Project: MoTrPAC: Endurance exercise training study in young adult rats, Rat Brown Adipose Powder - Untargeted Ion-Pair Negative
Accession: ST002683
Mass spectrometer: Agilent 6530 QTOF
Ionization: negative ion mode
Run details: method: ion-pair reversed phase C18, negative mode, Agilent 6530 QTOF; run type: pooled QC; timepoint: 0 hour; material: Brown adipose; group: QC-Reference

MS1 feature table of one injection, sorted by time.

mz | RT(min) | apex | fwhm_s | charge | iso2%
196.895 | 5.97 | 5.5e3 | 6 | - | -
582.068 | 5.97 | 5.0e3 | 5 | - | -
443.813 | 5.97 | 4.7e3 | 4 | - | -
296.009 | 5.97 | 3.7e3 | 4 | - | -
759.724 | 5.97 | 3.5e3 | 4 | 1 | -
857.700 | 5.97 | 3.1e3 | 4 | 1 | -
147.030 | 5.97 | 3.0e3 | 6 | - | -
129.020 | 5.97 | 2.8e3 | 4 | - | -
680.044 | 5.97 | 2.8e3 | 4 | - | -
178.884 | 5.97 | 2.4e3 | 6 | - | -
730.180 | 5.97 | 2.2e3 | 4 | - | -
228.945 | 5.97 | 1.8e3 | 5 | - | -
390.901 | 5.98 | 7.9e3 | 4 | - | -
624.801 | 5.98 | 7.0e3 | 4 | - | -
216.929 | 5.98 | 6.6e3 | 5 | - | -
428.847 | 5.98 | 5.3e3 | 5 | - | -
384.252 | 5.98 | 5.2e3 | 4 | - | -
618.161 | 5.98 | 4.2e3 | 4 | - | -
446.820 | 5.98 | 3.7e3 | 4 | - | -
800.004 | 5.98 | 3.1e3 | 5 | - | -
762.733 | 5.98 | 2.3e3 | 5 | - | -
198.918 | 5.98 | 2.0e3 | 6 | - | -
87.009 | 5.98 | 2.0e3 | 9 | - | -
101.024 | 5.98 | 1.9e3 | 4 | - | -
1017.959 | 5.98 | 1.9e3 | 5 | - | -
544.796 | 5.98 | 1.8e3 | 4 | - | -
728.796 | 5.98 | 1.8e3 | 4 | - | -
664.756 | 5.98 | 1.8e3 | 4 | - | -
646.782 | 6.00 | 4.8e3 | 6 | - | -
434.863 | 6.00 | 4.5e3 | 7 | - | -
630.818 | 6.00 | 4.3e3 | 5 | - | -
842.736 | 6.00 | 3.4e3 | 5 | - | -
882.689 | 6.00 | 1.8e3 | 5 | - | -
532.841 | 6.02 | 7.4e3 | 6 | - | -
652.799 | 6.02 | 4.2e3 | 4 | - | -
864.719 | 6.02 | 3.7e3 | 5 | - | -
750.777 | 6.02 | 3.2e3 | 5 | - | -
336.887 | 6.02 | 2.9e3 | 6 | - | -
766.740 | 6.02 | 2.7e3 | 6 | - | -
962.694 | 6.02 | 1.7e3 | 6 | - | -
132.900 | 6.03 | 7.9e3 | 16 | - | -
456.011 | 6.03 | 6.7e3 | 11 | 1 | 86
548.807 | 6.03 | 2.7e3 | 7 | - | -
772.758 | 6.03 | 2.2e3 | 4 | - | -
668.763 | 6.03 | 2.2e3 | 4 | - | -
554.823 | 6.03 | 1.9e3 | 5 | - | -
450.831 | 6.03 | 1.8e3 | 6 | - | -
330.871 | 6.03 | 1.8e3 | 7 | - | -
137.892 | 6.05 | 5.1e3 | 17 | - | -
99.926 | 6.05 | 3.3e3 | 7 | - | -
436.944 | 6.05 | 3.3e3 | 11 | 1 | -
270.796 | 6.05 | 3.0e3 | 7 | - | -
611.144 | 6.05 | 2.3e3 | 13 | 1 | -
474.003 | 6.07 | 1.8e3 | 5 | - | -
957.970 | 6.08 | 4.6e3 | 22 | - | -
438.941 | 6.12 | 2.1e3 | 16 | - | -
153.869 | 6.13 | 5.2e3 | 19 | - | -
92.928 | 6.18 | 3.8e3 | 12 | - | -
155.866 | 6.18 | 3.7e3 | 18 | - | -
94.926 | 6.20 | 2.8e3 | 9 | - | -
146.867 | 6.20 | 2.6e3 | 13 | - | -
154.870 | 6.23 | 2.0e3 | 11 | - | -
144.870 | 6.25 | 2.7e3 | 11 | - | -
164.839 | 6.25 | 2.0e3 | 11 | - | -
956.975 | 6.27 | 2.6e3 | 23 | - | -
162.842 | 6.30 | 1.9e3 | 15 | - | -
217.003 | 6.32 | 6.5e3 | 6 | - | -
299.006 | 6.32 | 4.1e3 | 4 | - | -
59.014 | 6.32 | 3.6e3 | 6 | - | -
439.096 | 6.33 | 2.1e3 | 5 | - | -
325.008 | 6.37 | 3.8e3 | 9 | - | -
197.808 | 6.38 | 3.4e3 | 6 | - | -
195.811 | 6.38 | 2.4e3 | 4 | - | -
1010.027 | 6.40 | 6.4e3 | 6 | 1 | 11
370.224 | 6.40 | 1.8e3 | 7 | - | -
406.318 | 6.42 | 3.3e3 | 7 | 1 | -
316.062 | 6.42 | 2.8e3 | 7 | - | -
425.067 | 6.43 | 5.6e3 | 7 | 1 | -
310.045 | 6.43 | 4.8e3 | 8 | - | -
531.062 | 6.43 | 4.4e3 | 6 | 1 | -
422.058 | 6.43 | 4.3e3 | 8 | - | -
204.048 | 6.43 | 3.8e3 | 8 | - | -
437.023 | 6.43 | 3.2e3 | 5 | 1 | 35
240.049 | 6.45 | 6.8e3 | 6 | 1 | -
346.991 | 6.45 | 6.7e3 | 6 | - | -
458.060 | 6.45 | 3.7e3 | 5 | - | -
501.051 | 6.45 | 3.6e3 | 5 | 1 | -
471.040 | 6.45 | 3.5e3 | 6 | - | -
283.041 | 6.45 | 3.4e3 | 4 | - | -
395.055 | 6.45 | 3.2e3 | 6 | - | -
459.003 | 6.45 | 3.1e3 | 6 | - | -
364.992 | 6.45 | 2.8e3 | 5 | - | -
477.007 | 6.45 | 2.7e3 | 8 | - | -
348.986 | 6.45 | 2.5e3 | 4 | - | -
352.062 | 6.45 | 2.5e3 | 4 | - | -
433.013 | 6.45 | 1.8e3 | 5 | - | -
464.077 | 6.45 | 1.7e3 | 4 | - | -
441.031 | 6.47 | 5.1e3 | 6 | 1 | -
365.044 | 6.47 | 3.3e3 | 5 | - | -
292.934 | 6.47 | 2.5e3 | 7 | - | -
186.993 | 6.47 | 2.3e3 | 9 | - | -
346.049 | 6.47 | 2.2e3 | 12 | - | -
447.047 | 6.47 | 1.9e3 | 7 | - | -
90.934 | 6.47 | 1.9e3 | 10 | - | -
513.030 | 6.47 | 1.9e3 | 6 | - | -
204.965 | 6.48 | 6.0e3 | 8 | - | -
411.020 | 6.48 | 5.6e3 | 10 | - | -
371.005 | 6.48 | 4.9e3 | 10 | - | -
335.033 | 6.48 | 3.5e3 | 8 | - | -
483.022 | 6.48 | 3.3e3 | 6 | - | -
206.961 | 6.48 | 3.2e3 | 7 | - | -
446.989 | 6.48 | 2.9e3 | 6 | - | -
316.036 | 6.48 | 2.5e3 | 5 | - | -
559.005 | 6.48 | 2.5e3 | 7 | - | -
526.958 | 6.48 | 2.4e3 | 18 | - | -
532.978 | 6.48 | 2.1e3 | 9 | - | -
405.001 | 6.48 | 2.1e3 | 8 | - | -
252.980 | 6.48 | 2.1e3 | 6 | - | -
314.981 | 6.48 | 2.0e3 | 6 | - | -
148.981 | 6.48 | 2.0e3 | 4 | - | -
420.966 | 6.48 | 2.0e3 | 8 | - | -
453.008 | 6.50 | 5.7e3 | 8 | - | -
368.972 | 6.50 | 4.4e3 | 10 | - | -
535.010 | 6.50 | 3.5e3 | 10 | - | -
528.993 | 6.50 | 2.8e3 | 10 | - | -
180.921 | 6.50 | 2.5e3 | 8 | - | -
182.917 | 6.50 | 1.9e3 | 9 | - | -
338.962 | 6.50 | 1.8e3 | 9 | - | -
496.951 | 6.50 | 1.7e3 | 11 | - | -
286.969 | 6.52 | 5.7e3 | 8 | - | -
371.031 | 6.52 | 2.6e3 | 7 | - | -
444.960 | 6.52 | 2.6e3 | 14 | - | -
450.975 | 6.52 | 2.5e3 | 16 | - | -
370.965 | 6.52 | 1.9e3 | 9 | - | -
306.952 | 6.52 | 1.9e3 | 9 | - | -
418.969 | 6.52 | 1.8e3 | 6 | - | -
283.264 | 6.52 | 1.7e3 | 26 | - | -
341.021 | 6.53 | 4.2e3 | 8 | - | -
394.959 | 6.53 | 2.6e3 | 21 | - | -
493.022 | 6.53 | 2.5e3 | 12 | - | -
258.993 | 6.53 | 2.2e3 | 18 | - | -
288.965 | 6.53 | 2.2e3 | 9 | - | -
316.979 | 6.55 | 7.0e3 | 22 | - | -
398.982 | 6.55 | 6.6e3 | 20 | - | -
229.012 | 6.55 | 5.0e3 | 7 | - | -
392.966 | 6.55 | 3.8e3 | 22 | - | -
100.934 | 6.55 | 3.7e3 | 22 | - | -
311.015 | 6.55 | 3.2e3 | 6 | - | -
176.988 | 6.55 | 3.1e3 | 19 | - | -
388.956 | 6.55 | 2.5e3 | 7 | - | -
492.953 | 6.55 | 2.3e3 | 6 | - | -
436.945 | 6.55 | 2.2e3 | 18 | - | -
476.961 | 6.55 | 2.1e3 | 13 | - | -
576.929 | 6.55 | 1.8e3 | 12 | - | -
194.953 | 6.55 | 1.7e3 | 4 | - | -
374.992 | 6.57 | 6.0e3 | 21 | - | -
276.941 | 6.57 | 4.8e3 | 19 | - | -
516.954 | 6.57 | 4.4e3 | 6 | 1 | -
416.981 | 6.57 | 4.2e3 | 19 | - | -
334.978 | 6.57 | 3.2e3 | 18 | - | -
192.960 | 6.57 | 2.8e3 | 16 | - | -
598.954 | 6.57 | 2.1e3 | 11 | - | -
408.989 | 6.57 | 2.1e3 | 12 | - | -
158.939 | 6.57 | 2.0e3 | 17 | - | -
210.931 | 6.57 | 2.0e3 | 16 | - | -
404.964 | 6.57 | 2.0e3 | 11 | - | -
424.001 | 6.57 | 1.8e3 | 18 | - | -
600.951 | 6.57 | 1.8e3 | 6 | - | -
236.972 | 6.58 | 7.4e3 | 24 | - | -
363.008 | 6.58 | 2.8e3 | 7 | - | -
445.011 | 6.58 | 2.7e3 | 12 | - | -
364.968 | 6.58 | 2.6e3 | 6 | - | -
310.203 | 6.58 | 2.3e3 | 22 | - | -
283.068 | 6.60 | 7.6e3 | 6 | - | -
99.926 | 6.60 | 5.0e3 | 14 | - | -
358.950 | 6.60 | 3.9e3 | 17 | - | -
323.002 | 6.60 | 3.6e3 | 9 | - | -
318.975 | 6.60 | 3.4e3 | 12 | - | -
282.958 | 6.60 | 3.1e3 | 14 | - | -
200.955 | 6.60 | 3.1e3 | 10 | - | -
287.024 | 6.60 | 3.0e3 | 6 | - | -
377.054 | 6.60 | 2.7e3 | 5 | - | -
553.072 | 6.60 | 2.1e3 | 4 | - | -
451.032 | 6.60 | 2.1e3 | 6 | - | -
397.098 | 6.60 | 2.0e3 | 5 | - | -
369.029 | 6.60 | 2.0e3 | 5 | - | -
520.994 | 6.60 | 1.9e3 | 10 | - | -
1051.947 | 6.60 | 1.8e3 | 25 | 1 | -
146.983 | 6.62 | 6.9e3 | 8 | - | -
491.113 | 6.62 | 5.8e3 | 5 | - | -
264.039 | 6.62 | 2.4e3 | 4 | - | -
549.065 | 6.62 | 2.2e3 | 7 | - | -
549.112 | 6.62 | 2.0e3 | 6 | - | -
565.092 | 6.62 | 1.9e3 | 5 | - | -
94.925 | 6.63 | 7.8e3 | 9 | - | -
367.089 | 6.63 | 7.7e3 | 7 | 1 | -
505.141 | 6.63 | 7.3e3 | 5 | 1 | 62
300.039 | 6.63 | 6.1e3 | 13 | - | -
461.047 | 6.63 | 5.6e3 | 7 | - | -
587.143 | 6.63 | 5.3e3 | 5 | 1 | 52
